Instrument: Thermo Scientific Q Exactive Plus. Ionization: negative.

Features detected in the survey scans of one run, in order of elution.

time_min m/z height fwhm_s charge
0.77 125.007 7.5e5 2 -
0.77 259.931 7.4e5 4 -
0.77 203.104 6.8e5 5 -
0.77 219.062 6.8e5 2 -
0.77 114.020 6.2e5 3 -
0.77 232.094 6.1e5 3 -
0.77 202.084 5.6e5 4 -
0.77 307.115 4.9e5 4 -
0.77 184.002 3.0e5 3 -
0.79 176.056 1.0e6 4 -
0.79 181.072 9.5e5 3 -
0.79 168.028 9.0e5 4 -
0.79 276.084 8.4e5 3 -
0.79 333.105 6.2e5 3 -
0.79 87.008 5.1e5 4 -
0.79 863.293 5.1e5 3 -
0.79 303.095 4.9e5 3 -
0.79 509.128 4.6e5 4 -
0.79 669.205 4.4e5 3 -
0.79 297.059 4.1e5 4 -
0.79 501.146 3.4e5 7 -
0.79 480.103 3.1e5 4 -
0.79 385.135 2.9e5 6 -
0.79 281.969 2.9e5 3 -
0.80 274.105 1.1e6 4 -
0.80 354.152 1.1e6 4 -
0.80 202.072 1.1e6 8 -
0.80 189.088 1.0e6 3 -
0.80 88.988 9.9e5 3 -
0.80 219.099 9.3e5 5 -
0.80 190.072 9.3e5 4 -
0.80 278.088 8.3e5 3 -
0.80 812.290 8.0e5 3 1
0.80 474.146 7.8e5 4 -
0.80 214.034 6.7e5 4 -
0.80 213.008 5.4e5 3 -
0.80 230.007 3.8e5 4 -
0.80 365.120 3.6e5 4 -
0.80 462.092 3.4e5 4 -
0.80 158.046 2.9e5 11 -
0.80 162.049 2.9e5 11 -
0.80 517.141 2.6e5 4 -
0.81 187.019 1.0e6 3 -
0.81 176.002 9.6e5 4 -
0.81 711.220 9.0e5 6 1
0.81 458.152 6.9e5 3 -
0.81 590.194 6.4e5 5 -
0.81 98.025 6.4e5 4 -
0.81 297.083 5.9e5 5 -
0.81 97.439 4.7e5 2 -
0.81 665.214 4.3e5 3 -
0.82 317.065 1.0e6 4 -
0.82 299.099 9.8e5 3 -
0.82 349.091 9.4e5 4 -
0.82 359.120 9.2e5 4 -
0.82 157.037 8.8e5 3 -
0.82 262.057 7.0e5 4 -
0.82 285.083 5.4e5 4 -
0.82 397.092 4.7e5 4 -
0.82 519.156 3.2e5 4 -
0.82 347.121 3.0e5 3 -
0.84 258.075 1.1e6 4 -
0.84 458.061 8.6e5 4 -
0.84 359.075 7.1e5 4 -
0.84 222.099 7.1e5 2 -
0.84 114.056 6.9e5 4 -
0.84 456.136 5.2e5 3 -
0.84 229.046 5.2e5 8 -
0.84 311.099 4.7e5 4 -
0.84 339.094 3.9e5 4 -
0.84 225.008 3.7e5 4 -
0.84 360.142 3.6e5 5 -
0.84 281.088 3.6e5 3 -
0.85 279.108 1.1e6 2 -
0.85 351.130 1.1e6 2 -
0.85 200.057 1.1e6 6 -
0.85 335.062 1.1e6 2 -
0.85 85.029 1.0e6 4 -
0.85 533.173 9.9e5 3 -
0.85 167.021 9.9e5 2 -
0.85 322.097 9.8e5 2 -
0.85 989.396 9.6e5 2 -
0.85 781.321 9.6e5 3 -
0.85 204.088 9.5e5 3 -
0.85 187.073 9.4e5 4 -
0.85 229.083 9.4e5 5 -
0.85 273.073 9.3e5 2 -
0.85 429.125 9.3e5 4 -
0.85 817.299 9.2e5 3 1
0.85 795.337 9.1e5 2 -
0.85 251.078 8.8e5 3 -
0.85 204.051 8.8e5 5 -
0.85 378.105 8.7e5 4 -
0.85 323.099 8.7e5 3 -
0.85 190.018 8.7e5 2 -
0.85 329.109 8.6e5 5 -
0.85 216.051 8.5e5 2 -
0.85 234.062 8.4e5 3 -
0.85 285.073 8.4e5 4 -
0.85 931.368 8.2e5 2 -
0.85 495.184 8.1e5 2 -
0.85 723.257 8.1e5 2 -
0.85 116.035 8.1e5 2 -
0.85 565.198 8.0e5 3 -
0.85 111.008 8.0e5 2 -
0.85 227.067 7.9e5 3 -
0.85 201.088 7.9e5 5 -
0.85 215.104 7.6e5 4 -
0.85 548.208 7.4e5 3 -
0.85 885.397 7.1e5 3 -
0.85 470.151 6.9e5 4 -
0.85 112.040 6.8e5 2 -
0.85 187.036 6.8e5 6 -
0.85 278.125 6.6e5 4 -
0.85 173.093 6.2e5 4 -
0.85 405.115 6.1e5 2 -
0.85 409.147 6.1e5 4 -
0.85 172.062 5.9e5 8 -
0.85 347.110 5.8e5 4 -
0.85 291.073 5.7e5 3 -
0.85 281.036 5.7e5 3 -
0.85 766.321 5.4e5 3 -
0.85 159.030 5.3e5 7 -
0.85 468.151 5.3e5 3 -
0.85 190.036 5.2e5 3 -
0.85 459.136 5.1e5 3 -
0.85 273.146 5.0e5 4 -
0.85 187.109 4.6e5 3 -
0.85 185.057 4.5e5 7 -
0.85 233.067 4.5e5 3 -
0.85 365.073 4.5e5 4 -
0.85 403.147 4.5e5 2 -
0.85 420.163 4.5e5 3 -
0.85 232.083 4.3e5 4 -
0.85 292.093 4.3e5 2 -
0.85 321.119 4.2e5 4 -
0.85 382.136 4.0e5 4 -
0.85 228.063 4.0e5 7 -
0.85 337.114 4.0e5 3 -
0.85 463.150 3.8e5 6 -
0.85 156.030 3.8e5 4 -
0.85 928.406 3.7e5 3 -
0.85 185.093 3.7e5 4 -
0.85 306.058 3.6e5 5 -
0.85 339.130 3.4e5 3 -
0.85 144.030 3.3e5 5 -
0.85 170.046 3.2e5 9 -
0.85 272.089 3.1e5 4 -
0.85 173.046 2.6e5 8 -
0.86 349.125 1.1e6 6 -
0.86 218.067 9.0e5 6 -
0.86 230.067 8.2e5 4 -
0.86 186.041 6.5e5 5 -
0.87 222.041 1.0e6 4 -
0.87 216.037 8.8e5 2 -
0.87 324.094 8.4e5 5 -
0.87 173.009 7.5e5 4 -
0.87 292.140 5.2e5 5 -
0.87 288.120 4.3e5 5 -
0.87 519.089 2.0e5 5 -
0.89 205.072 5.6e5 5 -
0.89 529.118 5.1e5 7 -
0.89 201.052 4.6e5 8 -
0.89 264.028 1.8e5 5 -
0.89 214.034 1.7e5 4 -
0.90 284.125 7.3e5 5 -
0.90 354.141 5.0e5 3 -
0.90 265.093 4.9e5 3 -
0.90 259.023 4.8e5 6 -
0.90 313.114 3.6e5 8 -
0.90 213.125 2.5e5 9 -
0.90 195.034 2.2e5 3 -
0.90 533.209 2.1e5 4 -
0.90 629.183 2.0e5 4 -
0.90 97.440 2.0e5 6 -
0.90 154.062 1.9e5 6 -
0.90 204.034 1.6e5 5 -
0.90 290.099 1.5e5 4 -
0.91 277.060 8.6e5 5 -
0.91 224.057 5.3e5 3 -
0.91 243.049 4.7e5 7 -
0.91 277.119 4.5e5 6 -
0.91 185.009 4.0e5 3 -
0.91 406.183 3.9e5 5 -
0.91 513.144 3.9e5 8 -
0.91 187.025 3.4e5 5 -
0.91 331.115 3.3e5 4 -
0.91 586.199 3.2e5 3 -
0.91 407.131 3.0e5 4 -
0.91 279.057 2.9e5 5 -
0.91 329.081 2.9e5 9 -
0.91 186.077 2.7e5 4 -
0.91 310.151 2.5e5 3 -
0.91 723.293 2.2e5 6 -
0.91 316.151 1.5e5 6 -
0.91 112.023 1.2e5 5 -
0.91 202.109 1.1e5 5 -
0.91 214.049 9.9e4 5 -
0.93 241.083 9.9e5 6 1
0.93 336.094 4.8e5 5 -
